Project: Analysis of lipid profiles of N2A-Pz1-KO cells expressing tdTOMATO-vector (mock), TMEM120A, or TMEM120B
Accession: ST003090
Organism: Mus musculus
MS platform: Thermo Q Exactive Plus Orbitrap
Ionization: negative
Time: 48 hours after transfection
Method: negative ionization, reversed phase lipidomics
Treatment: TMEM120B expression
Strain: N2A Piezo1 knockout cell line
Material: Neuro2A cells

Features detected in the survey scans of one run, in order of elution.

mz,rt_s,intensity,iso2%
241.145,755,6.5e4,-
905.559,755,6.0e4,-
497.167,755,5.9e4,-
486.358,755,5.6e4,-
804.502,755,4.7e4,-
900.522,755,1.6e5,-
778.526,755,7.7e4,-
794.473,755,5.7e4,-
461.342,755,5.4e4,-
466.310,755,5.0e4,-
817.543,755,4.7e4,-
856.544,756,3.7e5,-
655.421,756,2.5e5,-
867.542,756,1.5e5,-
664.419,756,1.4e5,-
722.498,756,1.4e5,-
961.771,756,7.8e4,-
880.536,756,5.3e4,-
821.536,756,3.0e5,-
453.406,756,1.6e5,-
748.478,756,1.1e5,-
862.546,756,1.0e5,-
417.298,756,1.0e5,-
743.557,756,9.1e4,-
638.427,756,8.9e4,-
636.388,756,8.1e4,-
232.975,756,7.9e4,-
933.286,756,6.0e4,-
777.548,756,5.7e4,-
318.904,756,5.0e4,-
913.560,756,4.7e4,-
911.554,757,2.5e5,-
646.453,757,2.1e5,-
795.520,757,1.9e5,-
740.492,757,6.0e4,-
1042.769,757,5.5e4,-
364.322,757,2.9e5,-
708.447,757,1.0e5,-
440.323,757,7.2e4,-
799.535,757,6.7e4,-
239.060,757,5.1e4,-
837.282,757,5.0e4,-
847.537,758,3.4e5,18
819.541,758,1.6e5,-
937.542,758,1.3e5,-
204.036,758,1.2e5,-
857.546,758,1.2e5,-
718.504,758,9.9e4,-
871.537,758,3.5e5,-
776.545,758,3.3e5,-
941.542,758,2.2e5,-
739.489,758,1.3e5,-
360.261,758,9.2e4,-
868.545,758,8.2e4,-
379.283,758,7.5e4,-
854.499,758,7.1e4,-
478.318,758,6.5e4,-
228.057,758,5.8e4,-
723.502,759,7.6e4,-
206.007,759,6.6e4,-
831.497,759,5.8e4,-
397.332,759,3.1e5,-
912.556,759,1.2e5,-
935.552,759,1.0e5,-
959.023,759,7.8e4,-
945.515,759,5.5e4,-
983.819,759,4.9e4,-
226.058,760,2.1e5,-
938.545,760,6.7e4,-
365.325,760,6.2e4,-
796.573,760,1.4e5,-
999.543,760,9.7e4,-
894.560,761,8.0e4,-
925.544,761,6.8e4,-
734.499,761,5.9e4,-
745.550,761,5.8e4,-
238.037,761,5.7e4,-
821.583,761,5.0e4,-
722.508,761,2.7e5,-
692.488,761,1.8e5,-
761.536,761,1.5e5,-
398.336,761,8.1e4,-
881.556,761,6.9e4,-
923.574,761,6.4e4,-
719.507,761,6.0e4,-
647.456,761,5.7e4,-
640.625,761,5.3e4,-
788.977,761,4.7e4,-
841.572,762,2.8e5,14
820.543,762,8.9e4,-
830.497,762,8.0e4,-
958.522,762,8.0e4,-
735.521,762,5.5e4,-
979.557,762,4.9e4,-
273.976,762,4.6e4,-
893.557,762,1.4e5,-
898.556,762,1.3e5,-
951.562,762,1.2e5,-
1000.547,762,4.8e4,-
847.555,763,1.3e5,-
